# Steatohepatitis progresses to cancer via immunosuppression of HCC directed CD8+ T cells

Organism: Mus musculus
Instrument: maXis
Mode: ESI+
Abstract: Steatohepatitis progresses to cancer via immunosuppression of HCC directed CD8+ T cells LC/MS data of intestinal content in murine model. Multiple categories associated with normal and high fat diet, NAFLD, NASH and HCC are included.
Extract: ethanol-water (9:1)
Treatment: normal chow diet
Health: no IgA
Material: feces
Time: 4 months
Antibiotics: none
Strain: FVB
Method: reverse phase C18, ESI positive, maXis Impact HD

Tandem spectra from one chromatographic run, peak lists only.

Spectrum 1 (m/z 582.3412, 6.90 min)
mz,intensity
128.048,3
145.102,2
146.061,39
147.062,9
159.119,3
169.105,2
174.055,22
175.057,3
192.066,100
193.070,12
254.207,2
355.262,32
356.269,8
373.266,2
546.319,3
564.335,6
579.328,2
582.341,7

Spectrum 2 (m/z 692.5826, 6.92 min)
mz,intensity
252.268,10
264.269,3
282.280,96
283.280,18
284.287,3
285.194,2
299.260,2
300.289,100
301.291,15
302.300,6
342.311,2
357.286,5
415.291,2
440.278,2
441.274,2
459.242,3
459.754,2
690.366,3

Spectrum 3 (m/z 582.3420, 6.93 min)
mz,intensity
128.049,5
146.060,51
147.063,3
159.113,2
174.056,27
175.058,3
192.066,100
193.069,12
199.151,2
213.167,2
227.145,3
337.250,3
355.263,42
356.269,7
373.272,3
546.319,3
564.333,6
582.339,5

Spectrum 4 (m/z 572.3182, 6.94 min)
mz,intensity
122.061,10
140.069,8
158.081,28
176.089,22
220.037,11
258.106,9
299.259,66
300.258,11
440.283,10
500.270,10
518.289,73
519.284,11
536.305,13
554.314,9
569.273,11
569.455,8
570.284,12
572.319,100

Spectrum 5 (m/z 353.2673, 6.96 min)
mz,intensity
107.085,54
109.102,72
119.083,61
121.101,100
123.089,47
133.102,58
135.116,71
147.119,77
153.101,65
159.117,63
161.134,47
217.197,51
221.151,61
247.168,59
261.214,82
335.303,59
336.311,66
351.246,100

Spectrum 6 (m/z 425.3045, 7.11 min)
mz,intensity
119.086,50
133.104,30
149.091,33
159.115,43
161.131,22
173.134,29
175.148,52
183.114,25
187.144,26
203.177,25
252.265,75
269.223,26
271.280,28
320.293,30
407.297,38
423.326,49
423.370,27
425.300,100

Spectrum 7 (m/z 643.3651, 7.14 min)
mz,intensity
225.112,6
233.169,1
239.126,5
248.114,2
295.106,1
295.223,1
302.309,3
333.259,1
379.250,1
383.324,1
427.231,5
441.248,6
442.252,2
640.349,2
640.409,2
640.460,2
641.402,13
643.364,100

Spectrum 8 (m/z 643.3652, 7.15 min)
mz,intensity
86.098,2
99.082,2
187.111,1
193.129,1
225.111,7
239.124,2
264.076,2
302.304,3
313.228,1
414.668,2
427.231,5
441.246,6
442.251,2
626.357,1
641.313,2
641.344,3
641.401,22
643.365,100

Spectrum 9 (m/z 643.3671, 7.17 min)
mz,intensity
121.065,4
121.107,3
151.080,3
184.072,3
225.107,6
239.126,6
295.234,3
302.297,3
313.251,3
400.755,3
427.227,6
441.244,9
462.369,3
640.389,6
640.445,4
641.292,4
641.407,53
643.366,100

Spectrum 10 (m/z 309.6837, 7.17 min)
mz,intensity
133.107,23
223.148,20
241.154,17
248.146,34
249.156,36
266.035,24
281.286,21
287.167,36
290.203,16
293.214,49
295.676,34
296.178,19
296.682,25
298.165,41
298.678,100
299.182,62
299.679,16
307.680,20

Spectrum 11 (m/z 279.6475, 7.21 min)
mz,intensity
83.085,17
104.106,77
136.932,18
149.023,18
162.946,31
167.045,66
180.959,42
184.074,100
189.075,14
197.089,16
206.075,14
210.968,16
223.094,14
223.180,22
224.102,19
240.097,33
252.186,15
267.138,19

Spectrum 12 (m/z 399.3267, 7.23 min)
mz,intensity
95.084,16
109.100,11
133.099,19
143.089,11
163.147,33
165.156,10
191.180,10
203.185,20
205.160,15
214.070,9
219.178,13
231.182,11
253.064,9
273.219,9
363.299,9
365.692,19
397.293,13
399.323,100

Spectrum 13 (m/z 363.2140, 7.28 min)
mz,intensity
95.083,16
99.117,20
111.047,10
123.044,9
131.071,14
164.150,11
168.105,9
173.008,12
190.891,9
241.203,10
288.141,10
341.234,12
352.812,11
355.886,12
361.198,15
361.233,17
361.311,18
363.215,100

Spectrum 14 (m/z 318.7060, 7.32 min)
mz,intensity
119.095,18
135.119,24
145.099,17
210.144,17
225.185,15
228.177,15
230.150,15
251.201,16
256.161,16
283.158,34
283.240,18
295.697,33
306.187,30
307.198,100
307.695,53
310.138,18
316.195,22
317.205,40

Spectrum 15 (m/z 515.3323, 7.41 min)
mz,intensity
86.096,12
104.106,30
116.069,5
119.967,6
124.999,10
172.855,6
184.074,100
258.119,5
313.268,10
474.391,5
481.256,5
496.336,6
497.332,6
501.319,6
502.334,6
512.368,31
513.355,26
515.334,66

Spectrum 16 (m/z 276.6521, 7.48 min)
mz,intensity
81.071,61
89.059,45
105.066,49
107.083,45
123.123,100
151.116,39
154.945,48
156.031,39
163.145,42
165.014,54
177.126,42
184.075,40
192.956,42
226.024,42
229.893,45
230.982,46
239.097,43
261.230,40

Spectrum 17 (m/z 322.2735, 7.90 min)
mz,intensity
95.088,29
97.073,37
97.993,34
123.120,52
136.088,31
147.117,37
161.136,37
163.149,31
167.072,38
169.005,34
198.138,31
229.089,44
261.223,38
267.212,36
269.136,44
292.199,33
303.295,34
322.273,100

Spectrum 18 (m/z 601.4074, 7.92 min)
mz,intensity
133.100,22
181.064,11
189.165,26
191.181,36
201.166,16
203.178,100
235.167,12
355.269,11
393.356,18
407.364,11
411.228,15
439.357,12
575.327,40
576.324,15
593.344,23
598.294,11
599.407,13
601.406,87

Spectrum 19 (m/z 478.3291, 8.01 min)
mz,intensity
104.107,15
121.095,18
133.106,12
135.123,12
137.134,12
155.013,14
163.075,12
165.092,21
177.167,11
179.102,12
183.062,14
441.367,19
443.362,17
457.363,12
475.301,12
475.391,18
476.351,21
478.327,100

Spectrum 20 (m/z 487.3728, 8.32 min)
mz,intensity
116.061,5
123.043,12
132.100,7
149.060,6
184.075,5
313.278,9
341.304,10
342.312,6
343.312,28
344.317,7
361.271,17
466.319,5
469.332,7
478.101,6
484.337,27
485.326,37
485.393,8
487.373,100

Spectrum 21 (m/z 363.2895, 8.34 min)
mz,intensity
99.088,5
111.098,7
123.044,100
124.048,8
137.058,20
149.024,13
149.059,24
149.108,23
255.941,7
289.211,5
303.231,8
345.277,70
345.327,26
346.281,11
346.324,7
361.242,6
361.271,16
363.285,55

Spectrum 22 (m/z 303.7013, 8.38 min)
mz,intensity
95.084,8
97.100,10
147.120,7
180.963,6
184.073,7
199.144,6
251.171,8
260.173,10
266.262,7
272.188,10
281.188,13
285.222,15
289.693,7
290.743,7
291.166,17
292.193,100
292.694,44
301.203,6

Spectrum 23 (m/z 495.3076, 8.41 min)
mz,intensity
83.085,4
95.084,7
97.100,3
98.983,18
109.102,4
123.117,3
155.011,100
156.016,3
173.021,30
184.072,3
229.048,58
230.049,3
247.060,14
249.255,3
305.283,4
327.290,9
341.305,4
495.305,64

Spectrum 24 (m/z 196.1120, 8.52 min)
mz,intensity
81.068,14
95.046,13
98.970,12
105.047,12
107.084,12
116.987,13
119.002,10
130.993,15
135.117,13
139.115,11
147.120,10
149.012,90
149.131,12
151.007,12
161.136,11
167.020,32
168.150,14
196.112,100

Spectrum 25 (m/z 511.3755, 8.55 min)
mz,intensity
163.147,30
241.172,23
293.285,20
298.167,20
317.211,51
339.288,85
367.318,43
423.363,100
471.348,26
480.361,28
493.372,23
494.356,22
508.334,30
508.359,24
508.397,29
509.291,59
509.361,31
511.377,51

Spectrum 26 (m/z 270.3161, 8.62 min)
mz,intensity
83.089,4
95.082,4
121.104,5
154.942,4
162.131,5
171.070,6
174.067,6
190.963,5
209.109,5
215.176,4
218.100,7
230.126,6
231.082,5
237.218,5
239.126,5
243.017,4
257.150,6
270.313,100

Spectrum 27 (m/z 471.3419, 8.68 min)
mz,intensity
109.097,17
121.101,34
155.013,24
161.138,23
175.149,23
221.153,18
247.166,17
286.182,21
407.340,18
408.334,34
409.348,30
425.319,30
435.323,19
453.337,100
454.339,40
468.318,29
468.352,32
469.335,52

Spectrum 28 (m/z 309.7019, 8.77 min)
mz,intensity
123.118,13
230.155,17
239.158,40
248.164,45
257.166,25
266.172,12
267.252,8
286.686,23
287.181,13
295.685,12
296.690,10
298.192,100
298.694,70
299.202,10
299.704,13
305.200,9
307.198,47
307.700,21

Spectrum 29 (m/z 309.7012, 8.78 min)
mz,intensity
97.990,9
172.101,9
175.150,10
207.121,8
230.149,29
239.158,46
240.168,10
248.158,25
257.168,21
286.687,21
292.263,9
295.687,14
298.194,100
298.693,71
299.203,10
300.194,11
307.197,39
307.698,35

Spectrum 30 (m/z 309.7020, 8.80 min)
mz,intensity
97.991,12
157.102,7
191.012,7
230.149,10
239.158,26
245.189,8
248.163,32
257.166,24
266.171,11
286.683,15
291.181,9
295.690,17
298.194,100
298.694,77
299.200,23
307.195,30
307.700,29
309.700,11

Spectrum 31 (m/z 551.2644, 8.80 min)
mz,intensity
184.072,3
393.208,2
407.220,3
421.203,3
423.263,2
435.220,6
436.221,2
437.227,2
450.239,2
495.273,5
496.283,3
507.240,4
508.249,4
509.246,2
523.270,14
524.274,6
536.241,2
551.264,100

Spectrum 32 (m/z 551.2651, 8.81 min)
mz,intensity
184.073,3
393.208,2
407.219,2
421.201,2
423.254,1
435.216,3
436.223,3
449.239,2
450.240,2
451.250,2
494.231,2
495.273,3
507.243,2
508.243,2
523.270,11
524.273,6
536.242,3
551.265,100

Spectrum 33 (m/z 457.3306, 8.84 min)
mz,intensity
86.095,2
123.117,2
161.130,2
165.093,5
175.150,2
189.160,2
201.165,3
227.176,2
233.189,2
355.265,2
423.333,2
439.269,2
439.353,3
441.318,2
454.321,2
455.296,4
455.336,20
457.327,100

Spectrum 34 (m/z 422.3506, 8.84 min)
mz,intensity
95.084,28
109.100,36
119.086,33
133.100,31
137.059,39
139.112,29
149.133,37
159.115,48
163.148,42
183.041,31
189.165,44
201.164,41
203.178,62
219.175,41
229.197,32
403.352,39
420.319,42
422.348,100

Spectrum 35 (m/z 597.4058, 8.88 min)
mz,intensity
99.041,22
123.045,30
140.067,8
147.042,7
189.056,7
229.055,6
403.295,7
403.355,95
404.359,16
421.365,15
427.360,16
439.294,6
468.367,12
543.365,19
577.299,8
595.346,8
595.402,7
597.413,100

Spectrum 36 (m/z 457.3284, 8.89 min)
mz,intensity
81.069,10
119.087,5
121.102,7
146.077,4
147.116,5
165.093,6
171.094,6
200.862,4
201.130,6
201.161,6
211.096,7
217.196,5
272.161,4
437.341,7
439.360,6
441.365,7
455.323,43
457.328,100

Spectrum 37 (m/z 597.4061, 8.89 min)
mz,intensity
99.042,30
123.045,39
147.043,20
293.220,10
369.812,13
403.356,53
404.353,17
421.364,16
427.357,28
445.364,10
468.360,10
532.354,10
544.366,14
551.260,16
557.293,13
581.422,10
595.388,11
597.415,100

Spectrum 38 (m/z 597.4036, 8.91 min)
mz,intensity
119.016,14
123.044,46
136.043,19
189.057,15
193.063,29
322.108,43
403.352,87
404.365,21
421.329,15
421.365,64
470.232,13
500.382,14
526.364,15
543.369,15
551.280,21
594.356,14
595.367,13
597.411,100

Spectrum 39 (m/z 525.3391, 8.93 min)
mz,intensity
81.072,3
125.001,3
145.085,9
145.108,5
159.097,4
184.073,9
247.067,4
251.180,3
324.857,3
346.247,4
353.302,5
421.388,4
483.352,3
510.365,4
522.326,4
522.386,6
523.361,5
525.339,100

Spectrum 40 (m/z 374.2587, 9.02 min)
mz,intensity
81.071,3
121.032,2
123.115,3
131.000,5
133.101,5
149.014,14
167.026,3
175.153,3
197.123,3
243.140,4
319.192,6
331.236,3
337.206,25
346.084,3
354.330,3
355.212,4
372.276,5
374.259,100

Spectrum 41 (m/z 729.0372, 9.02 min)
mz,intensity
131.001,9
149.013,7
197.118,15
206.128,9
223.049,5
243.143,22
263.239,5
319.197,5
337.207,18
374.259,100
374.758,63
375.264,18
377.267,45
378.268,9
551.397,52
551.900,36
552.395,7
727.423,8

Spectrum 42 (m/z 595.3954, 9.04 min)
mz,intensity
97.025,42
131.003,6
149.013,5
277.208,4
374.262,5
403.361,12
418.285,7
419.291,6
419.345,5
421.258,4
421.362,6
421.390,5
443.351,8
592.369,6
592.441,5
593.370,6
593.419,6
595.399,100

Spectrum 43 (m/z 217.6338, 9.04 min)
mz,intensity
81.069,26
95.084,19
109.100,9
112.990,9
121.100,8
131.000,67
133.004,9
137.130,9
149.011,83
167.023,46
185.037,9
191.098,10
197.120,98
200.148,10
205.132,18
206.125,100
207.132,9
215.134,9

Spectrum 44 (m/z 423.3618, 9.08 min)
mz,intensity
93.070,21
109.103,28
119.084,20
145.103,22
149.131,16
161.133,25
163.150,20
173.135,19
177.164,23
183.043,22
189.166,21
204.179,17
217.195,16
239.147,18
255.214,23
421.252,20
421.347,30
423.358,100

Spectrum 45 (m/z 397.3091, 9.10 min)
mz,intensity
95.085,11
109.102,14
121.100,14
123.043,18
133.059,12
133.102,22
135.115,32
149.126,9
163.145,10
183.041,11
197.120,11
322.275,20
337.206,19
374.260,33
374.755,17
375.257,10
378.303,9
397.312,100

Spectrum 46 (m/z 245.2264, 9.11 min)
mz,intensity
85.099,7
95.081,7
109.098,16
121.101,15
123.116,8
137.134,5
147.113,3
161.124,6
163.147,5
175.145,13
190.175,6
206.104,11
225.079,7
231.052,6
233.218,4
237.110,7
245.229,100

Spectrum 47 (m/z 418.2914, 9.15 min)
mz,intensity
81.071,24
96.088,15
107.085,21
136.056,21
137.063,19
151.078,16
165.088,14
183.042,21
193.099,14
239.142,13
293.145,21
295.149,13
295.249,19
296.182,25
305.182,21
335.192,21
386.278,14
418.290,100

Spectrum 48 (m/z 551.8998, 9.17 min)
mz,intensity
149.012,9
184.074,11
197.122,6
206.125,9
313.278,6
337.204,17
338.208,7
374.259,100
374.762,44
375.257,8
375.760,5
409.240,6
421.209,6
441.377,5
451.250,5
508.236,6
509.246,5
523.267,8

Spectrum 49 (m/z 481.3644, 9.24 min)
mz,intensity
188.113,3
191.070,3
220.089,4
310.254,3
355.213,4
381.291,4
395.365,4
401.342,5
407.329,4
411.049,5
425.339,4
443.350,5
451.352,6
461.366,4
479.175,4
479.314,51
479.351,17
481.364,100

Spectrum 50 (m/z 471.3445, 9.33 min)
mz,intensity
184.079,4
223.162,4
232.141,5
242.123,8
309.182,6
321.274,15
328.225,8
332.235,4
344.193,21
345.200,7
393.338,4
420.755,4
457.278,5
457.368,4
468.368,5
469.291,10
469.358,10
471.345,100

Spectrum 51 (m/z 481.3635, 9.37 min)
mz,intensity
131.004,4
163.171,4
165.094,5
184.068,5
207.114,5
208.034,4
219.182,5
220.095,4
223.056,8
226.044,4
293.242,5
299.050,5
425.339,5
451.338,4
455.344,4
479.326,24
479.414,4
481.363,100

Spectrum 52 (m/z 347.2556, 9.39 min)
mz,intensity
123.081,2
139.106,2
154.092,3
172.133,2
175.134,2
181.163,2
203.185,2
217.083,3
239.240,2
261.221,2
273.125,2
282.700,3
286.219,2
303.209,2
313.287,3
327.251,2
345.245,3
347.255,100

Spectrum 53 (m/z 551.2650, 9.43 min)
mz,intensity
131.069,8
184.072,2
393.205,2
407.219,2
421.202,6
421.237,3
423.251,3
435.216,3
436.217,3
449.233,6
463.215,4
465.230,2
495.273,3
496.276,3
523.266,9
524.283,3
549.247,7
551.265,100

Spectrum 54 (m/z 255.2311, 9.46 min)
mz,intensity
93.070,34
102.092,45
107.087,30
109.104,45
123.118,33
125.021,48
135.116,43
137.099,43
143.104,27
157.121,31
158.987,34
163.150,33
201.084,43
206.035,60
212.109,40
237.221,58
239.089,36
255.229,100

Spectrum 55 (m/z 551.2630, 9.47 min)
mz,intensity
104.106,3
127.041,2
131.072,7
184.075,7
393.211,4
407.219,4
421.201,4
435.215,8
435.249,3
450.242,5
463.214,5
464.214,3
495.277,3
523.272,11
524.273,6
549.246,16
549.376,4
551.265,100

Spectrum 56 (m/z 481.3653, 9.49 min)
mz,intensity
121.102,5
151.074,4
161.135,3
165.088,6
179.135,5
180.075,3
214.160,3
232.139,3
235.169,4
244.078,3
297.233,4
346.889,3
423.322,4
441.340,7
461.220,3
463.341,4
479.349,24
481.363,100

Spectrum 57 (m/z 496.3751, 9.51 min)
mz,intensity
98.986,8
111.117,6
155.012,20
217.031,8
229.045,11
322.347,43
323.348,8
340.354,19
372.215,7
420.319,9
453.331,32
476.346,8
478.360,18
493.303,6
493.401,7
494.301,13
494.361,100
496.369,99

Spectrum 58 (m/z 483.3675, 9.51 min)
mz,intensity
115.036,5
118.074,2
134.910,2
137.087,3
165.093,3
179.072,3
184.079,4
202.113,3
202.133,3
219.191,3
323.288,3
359.206,3
441.371,2
442.321,4
480.361,5
481.139,3
481.361,71
483.368,100

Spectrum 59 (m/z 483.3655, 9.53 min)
mz,intensity
109.107,3
115.037,4
117.099,3
165.090,4
179.081,4
191.099,7
202.112,4
205.092,5
352.187,4
371.778,3
383.315,3
419.358,3
420.416,3
463.917,3
480.397,4
481.268,7
481.362,75
483.365,100

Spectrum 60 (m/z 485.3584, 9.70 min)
mz,intensity
83.084,1
132.102,1
165.083,2
165.103,2
197.080,5
214.103,2
215.076,1
218.126,1
321.281,3
358.197,2
423.297,2
461.711,2
467.344,2
469.291,3
482.294,3
482.376,5
483.366,32
485.359,100

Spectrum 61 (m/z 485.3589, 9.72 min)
mz,intensity
105.069,1
115.007,2
119.084,1
121.090,1
155.012,2
184.073,1
235.175,1
321.277,8
322.278,2
449.290,2
460.280,1
466.354,3
467.344,3
482.324,4
482.383,8
483.299,3
483.370,26
485.358,100

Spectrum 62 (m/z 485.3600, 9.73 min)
mz,intensity
163.149,2
183.038,2
313.264,1
321.278,3
360.217,2
398.311,1
423.290,3
450.283,2
465.372,2
467.345,1
482.284,3
482.322,2
482.365,10
482.433,3
483.296,5
483.371,36
483.436,1
485.358,100

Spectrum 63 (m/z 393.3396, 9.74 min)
mz,intensity
83.083,4
95.083,6
97.097,3
111.043,4
121.103,7
123.044,39
139.153,3
145.104,5
151.074,4
161.132,3
250.105,3
297.219,3
365.265,3
373.333,3
375.325,32
376.329,7
391.321,100
393.339,26

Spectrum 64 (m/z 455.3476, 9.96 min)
mz,intensity
131.000,29
133.098,31
165.092,29
173.024,29
175.148,27
189.096,32
189.166,40
201.167,39
203.181,100
205.157,29
409.352,61
410.345,27
411.299,47
411.363,29
411.817,34
437.343,39
453.301,41
453.395,31

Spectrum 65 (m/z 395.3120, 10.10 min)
mz,intensity
79.053,3
84.087,3
139.114,3
149.083,3
155.107,3
161.132,3
191.174,3
202.046,3
235.170,3
241.166,3
284.200,3
284.281,3
325.207,4
334.171,3
375.300,4
379.168,3
387.332,3
395.313,100

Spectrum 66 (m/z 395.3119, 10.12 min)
mz,intensity
81.069,3
82.079,3
93.064,4
139.144,4
166.092,4
180.183,5
194.119,4
205.159,4
210.926,3
215.162,3
290.156,3
298.286,5
353.196,4
355.306,4
393.252,3
393.318,5
393.350,12
395.315,100

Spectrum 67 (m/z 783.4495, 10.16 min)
mz,intensity
167.107,3
184.073,47
185.079,3
296.147,2
309.161,4
355.260,3
357.284,3
409.212,5
455.331,3
479.264,2
511.284,4
695.397,3
747.564,2
779.496,2
779.554,3
780.474,4
781.527,3
783.452,100

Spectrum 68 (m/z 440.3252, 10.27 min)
mz,intensity
149.132,19
161.136,12
165.089,33
177.090,12
179.066,26
189.063,13
202.118,13
207.141,12
243.130,13
244.102,13
285.747,12
311.173,13
314.193,13
378.109,13
438.301,23
438.332,16
438.375,25
440.326,100

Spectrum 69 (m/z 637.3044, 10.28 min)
mz,intensity
147.116,3
321.243,2
337.024,17
337.238,6
338.028,2
338.238,2
393.087,9
469.114,3
524.382,2
525.178,8
526.189,3
581.162,2
581.238,29
582.246,11
633.473,3
634.483,3
635.485,84
637.304,100

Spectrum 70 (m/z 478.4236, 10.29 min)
mz,intensity
83.082,5
133.101,5
137.059,98
138.065,10
139.065,5
151.078,5
177.056,6
201.089,5
227.179,5
307.103,5
416.375,5
417.373,100
418.377,32
419.374,8
439.318,5
443.358,6
461.326,5
478.424,7

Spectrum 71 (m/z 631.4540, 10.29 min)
mz,intensity
101.072,8
137.059,9
217.196,9
253.215,9
297.248,14
299.260,24
315.249,11
337.024,25
337.234,32
393.082,17
581.237,10
595.499,13
613.520,8
614.452,9
628.406,14
628.908,16
629.429,21
631.451,100

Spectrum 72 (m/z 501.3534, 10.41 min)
mz,intensity
140.069,10
161.007,7
175.073,8
197.081,7
216.112,12
219.062,27
457.367,13
458.368,8
468.362,9
481.326,21
482.341,14
482.410,14
483.348,51
494.651,6
498.343,7
499.345,36
499.379,17
501.353,100

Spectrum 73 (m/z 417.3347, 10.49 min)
mz,intensity
81.071,7
97.066,8
123.044,37
137.057,18
148.123,9
159.116,8
161.130,12
163.075,14
177.089,20
191.108,20
217.086,7
255.210,32
273.220,67
274.224,14
291.161,12
399.286,8
403.352,21
417.333,100

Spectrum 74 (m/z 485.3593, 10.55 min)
mz,intensity
98.984,2
126.127,2
158.115,3
173.130,2
183.118,2
185.208,3
186.120,3
191.088,2
204.108,3
352.320,2
359.242,3
383.380,3
482.298,4
482.371,11
482.430,3
483.270,4
483.344,100
485.357,92
